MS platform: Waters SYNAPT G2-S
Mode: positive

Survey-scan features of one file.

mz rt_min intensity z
492.880 14.07 6.7e2 -
248.863 14.08 1.3e3 -
685.433 14.08 8.8e2 -
210.149 14.08 7.9e2 -
237.013 14.08 7.7e2 -
308.935 14.10 1.2e3 -
173.078 14.10 8.2e2 -
238.968 14.10 7.8e2 -
192.976 14.10 7.2e2 -
195.036 14.13 2.0e3 -
276.946 14.13 2.0e3 -
116.971 14.13 1.9e3 -
159.969 14.13 1.4e3 -
194.936 14.13 1.4e3 -
139.054 14.13 1.2e3 -
146.974 14.13 1.2e3 -
475.324 14.13 9.5e2 -
204.960 14.13 8.6e2 -
392.156 14.13 8.4e2 -
173.962 14.13 7.5e2 -
118.968 14.13 7.5e2 -
250.992 14.13 7.4e2 -
192.911 14.13 7.3e2 -
218.976 14.13 7.2e2 -
449.155 14.13 6.9e2 -
121.044 14.13 6.8e2 -
134.995 14.13 6.7e2 -
107.028 14.13 6.7e2 -
130.966 14.13 6.5e2 -
178.961 14.13 6.4e2 -
212.946 14.13 6.2e2 -
233.073 14.13 5.7e2 -
110.072 14.13 5.3e2 -
206.955 14.14 2.6e3 -
383.155 14.14 2.0e3 1
408.128 14.14 1.8e3 1
222.928 14.14 1.5e3 -
236.878 14.14 1.1e3 -
401.166 14.14 1.0e3 -
365.105 14.14 9.8e2 -
